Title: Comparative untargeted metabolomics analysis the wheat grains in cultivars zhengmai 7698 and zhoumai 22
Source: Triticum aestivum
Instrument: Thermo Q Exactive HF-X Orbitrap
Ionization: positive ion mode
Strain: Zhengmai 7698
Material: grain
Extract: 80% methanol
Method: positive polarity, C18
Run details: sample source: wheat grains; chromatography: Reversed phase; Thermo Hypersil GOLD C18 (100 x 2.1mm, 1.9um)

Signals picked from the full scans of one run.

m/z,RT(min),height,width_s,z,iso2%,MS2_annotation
128.1071,9.82,3.9e7,3,-,-,
114.0916,9.83,3.7e7,10,-,-,
607.5281,9.83,2.7e7,3,-,-,
240.2322,9.84,1.1e8,10,1,-,
198.1854,9.84,1.0e8,11,-,-,
184.1697,9.84,9.8e7,10,1,-,
149.1325,9.84,5.1e7,9,-,-,
121.1013,9.84,4.5e7,4,-,-,
191.1795,9.84,3.3e7,10,-,-,
177.1639,9.84,3.0e7,10,-,-,
282.2789,9.84,2.0e10,12,1,2,
563.5503,9.84,4.2e9,9,1,8,C36H71N2O2+
265.2524,9.84,1.0e9,11,1,2,
585.5325,9.84,5.9e8,13,1,9,
247.2420,9.84,5.2e8,11,1,2,C18H31+
226.2165,9.84,1.4e8,11,-,-,
212.2010,9.84,1.3e8,11,1,-,
156.1384,9.84,6.1e7,10,-,-,
583.0257,9.84,6.1e7,9,2,-,
163.1481,9.84,3.7e7,9,-,-,
524.3618,9.84,2.7e7,5,-,-,
304.2607,9.85,1.5e10,14,1,2,
441.8884,9.85,5.7e7,10,-,-,
142.1227,9.85,5.7e7,10,-,-,
240.2685,9.85,4.1e7,10,1,-,
109.1015,9.85,3.0e7,10,-,-,
723.1596,9.85,2.7e7,3,2,-,
170.1540,9.86,7.8e7,10,1,-,
128.1071,9.86,4.5e7,7,-,-,
221.5946,9.86,3.0e7,6,-,-,
264.2688,9.86,3.0e7,10,-,-,C18H34N+
582.5241,9.86,7.8e7,9,-,-,
301.2525,9.86,5.1e7,10,-,-,
282.2444,9.87,4.8e7,4,1,-,
304.2224,9.87,3.7e7,4,1,-,
283.2672,9.87,3.4e7,7,-,-,
563.5088,9.87,3.1e7,7,-,-,
282.2934,9.88,1.5e8,6,-,-,
304.2771,9.88,1.1e8,6,-,-,
563.5917,9.88,3.1e7,7,-,-,
304.3159,9.88,2.7e7,4,-,-,
282.2240,9.89,2.7e7,5,-,-,
507.2693,9.90,4.5e7,6,-,-,C22H45NaO9P+
282.1932,9.91,3.4e7,4,-,-,
304.1647,9.91,3.0e7,4,1,-,
442.3902,9.91,3.4e7,10,2,-,
282.3630,9.91,2.8e7,2,-,-,
283.2636,9.92,3.4e7,10,-,-,
397.2923,9.93,6.2e7,6,1,-,
282.3180,9.93,4.9e7,9,1,-,
304.3044,9.93,4.5e7,5,1,-,
647.5029,9.93,3.5e7,9,1,-,
282.3681,9.93,3.4e7,6,-,-,
282.2348,9.93,2.8e7,4,-,-,
282.2394,9.94,4.3e7,3,-,-,
304.2163,9.94,3.9e7,5,-,-,
282.2180,9.94,2.9e7,2,-,-,
366.2314,9.95,1.3e8,9,1,-,
372.2484,9.95,5.0e7,7,1,-,
600.4658,10.00,5.4e7,5,1,11,
627.4333,10.01,7.0e7,5,1,9,
319.1943,10.01,6.4e7,6,1,-,
325.2110,10.02,7.9e8,6,1,2,
351.2205,10.02,8.3e7,6,1,-,
393.1985,10.03,5.8e7,7,1,-,
379.2815,10.04,3.8e8,5,1,3,
465.2975,10.04,2.7e7,6,1,-,
461.1861,10.06,4.1e7,8,1,-,
270.2791,10.08,1.1e8,5,1,-,
292.2610,10.08,9.1e7,5,1,2,
559.5169,10.12,3.5e8,16,1,7,
777.5484,10.12,1.0e8,15,1,17,
537.5352,10.12,5.3e7,17,1,-,C34H69N2O2+
959.5696,10.17,4.9e7,8,1,19,
330.2764,10.18,3.9e8,9,1,2,
308.2946,10.18,8.5e7,9,1,2,
323.2554,10.20,2.0e8,5,1,2,
116.9861,10.20,3.8e7,31,-,-,
599.4278,10.21,2.0e8,9,1,8,
149.0121,10.22,6.6e7,39,1,-,
367.2816,10.26,1.3e8,5,1,3,
318.2766,10.28,1.1e8,7,1,2,
296.2948,10.28,5.1e7,6,-,-,
523.3604,10.34,5.6e7,6,1,7,
447.3232,10.36,3.0e7,9,1,-,
575.5032,10.37,1.6e8,12,1,9,C37H68O5 [M+H-H2O]+
615.4951,10.37,1.5e9,12,1,9,
806.5653,10.37,1.0e8,6,1,-,
643.5269,10.37,3.8e7,19,1,11,
786.5998,10.38,4.1e8,19,1,14,PC 36:2; C44H84NO8P [M+H]+
808.5818,10.38,2.8e8,6,1,14,
301.2112,10.38,2.4e8,5,1,2,
804.5508,10.38,1.6e8,27,1,-,
359.2466,10.38,6.7e7,6,1,-,
369.1987,10.38,6.6e7,6,1,-,
327.2205,10.38,6.0e7,6,1,-,
437.1859,10.38,4.0e7,8,1,-,
579.4335,10.38,3.6e7,5,1,6,
601.5189,10.39,4.4e7,15,-,-,C39H70O5 [M+H-H2O]+
631.4913,10.41,1.1e8,10,1,8,
742.5377,10.43,1.0e8,16,-,-,PE 36:3; C41H76NO8P [M+H]+
449.3386,10.45,1.8e8,8,1,5,
447.2862,10.46,1.7e9,5,1,5,
425.3046,10.46,1.8e8,5,1,5,C28H41O3+
427.3568,10.46,8.2e7,5,1,5,C29H47O2+
764.5197,10.46,7.1e7,17,1,-,C41H76NO8P [M+Na]+
871.5842,10.46,4.8e7,3,1,18,C56H80NaO6+
743.5410,10.46,4.7e7,16,-,-,
167.0703,10.46,2.8e7,5,1,-,
284.2945,10.52,4.3e9,5,1,2,
306.2765,10.52,3.3e9,6,1,2,
589.5640,10.52,2.2e8,5,1,9,
567.5820,10.52,1.9e8,4,1,8,
341.3050,10.52,5.6e7,5,1,-,
465.3338,10.52,4.0e7,6,1,-,
368.2473,10.52,3.1e7,5,1,-,
707.1687,10.54,3.3e7,5,1,49,
116.9861,10.54,3.0e7,13,-,-,
613.4801,10.57,7.5e7,18,1,-,
546.3528,10.58,5.0e7,6,1,6,
413.2659,10.59,3.1e8,6,1,4,
941.6167,10.59,7.0e7,12,1,17,
524.3710,10.59,5.9e7,9,1,6,LPC 18:0; C26H54NO7P [M+H]+
327.2268,10.60,2.2e8,5,1,2,
395.2143,10.60,4.5e7,5,1,-,
353.2362,10.60,3.9e7,5,1,-,
435.3595,10.61,1.5e8,6,1,5,
463.2017,10.61,3.5e7,6,1,-,
738.5040,10.62,4.5e7,20,-,-,
760.4860,10.62,2.9e7,17,-,-,
802.5350,10.63,2.8e8,6,1,-,
591.4959,10.63,5.1e7,13,1,-,
935.7302,10.64,2.9e7,23,1,21,
393.2971,10.66,3.9e8,12,1,4,
443.2681,10.66,4.9e7,7,1,-,
381.2969,10.67,8.0e9,6,1,3,
780.5530,10.67,7.2e8,10,1,-,PC 36:5; C44H78NO8P [M+H]+
341.3049,10.67,3.0e8,6,1,3,
739.6054,10.67,1.2e8,4,1,10,
359.3153,10.67,1.2e8,6,1,-,MG 18:0; C21H42O4 [M+H]+
413.3775,10.67,1.2e8,11,1,-,
449.2849,10.67,8.6e7,7,1,-,
690.6001,10.69,1.6e8,6,1,11,
310.3100,10.71,5.8e9,7,1,2,
619.6130,10.71,8.6e8,5,1,10,
293.2837,10.71,3.3e8,6,1,2,
275.2732,10.71,1.0e8,7,1,-,C20H35+
240.2321,10.71,3.6e7,6,1,-,
226.2166,10.71,3.2e7,6,1,-,
268.2633,10.71,2.9e7,6,1,-,
212.2009,10.71,2.8e7,5,1,-,
254.2479,10.71,3.9e7,6,1,-,
332.2919,10.72,6.0e9,8,1,3,
381.3198,10.72,2.8e7,9,-,-,
641.5950,10.73,1.7e8,7,1,11,
394.2625,10.74,3.6e7,8,1,-,
400.2798,10.77,3.8e7,8,-,-,
425.3233,10.79,9.0e7,5,1,3,
647.3632,10.80,3.9e7,6,1,-,
857.5141,10.82,3.5e7,41,1,-,C43H79O13P [M+Na]+
116.9861,10.82,2.7e7,27,-,-,
575.5031,10.84,6.7e7,33,1,-,C37H68O5 [M+H-H2O]+
313.2735,10.84,5.0e7,11,1,-,
435.2868,10.85,4.6e7,5,1,-,
661.4644,10.85,2.9e7,8,1,-,C37H66NaO8+
615.4950,10.87,1.5e9,10,1,9,
610.5403,10.87,2.9e7,8,1,10,
619.5277,10.89,3.4e7,12,1,11,
643.5270,10.89,3.0e7,10,1,-,
613.4800,10.90,1.0e8,9,1,-,
449.3387,10.90,4.1e7,6,1,-,
803.5648,10.92,3.2e8,9,1,14,
226.9514,10.92,9.0e7,44,-,-,
405.3724,10.92,7.9e7,8,1,-,C27H49O2+
1277.9419,10.92,6.6e7,8,1,38,
775.5323,10.93,3.3e7,8,1,-,
647.4489,10.95,2.7e7,5,1,10,
463.3178,10.96,6.3e7,5,1,6,
607.3907,10.96,4.8e7,9,1,10,C38H56O4P+
776.5795,10.96,4.1e7,8,1,10,
685.4347,10.98,1.3e9,10,1,11,
663.4530,10.98,5.0e8,9,1,11,
762.5036,10.98,2.3e8,8,1,13,C41H74NNaO8P+
1347.8815,10.98,1.6e8,8,1,44,
701.4087,10.98,4.3e7,8,1,16,
599.5028,10.99,3.4e8,9,1,9,
784.4861,10.99,4.5e7,9,1,14,
740.5217,11.00,7.1e8,7,1,13,PE 36:4; C41H74NO8P [M+H]+
786.5997,11.00,2.5e8,18,1,14,PC 36:2; C44H84NO8P [M+H]+
784.5835,11.00,9.5e7,21,1,-,
810.5990,11.00,3.5e7,19,1,18,
1402.9687,11.00,2.7e7,5,1,44,
1301.9417,11.01,9.6e7,7,1,43,
783.5719,11.01,7.0e7,21,-,-,
939.6006,11.04,7.4e8,9,1,17,
639.4951,11.07,1.1e9,11,1,-,
351.2867,11.07,5.0e7,5,1,-,
797.5166,11.09,8.7e7,6,1,16,
979.5957,11.09,4.4e7,6,1,19,
629.4748,11.09,3.2e7,12,-,-,
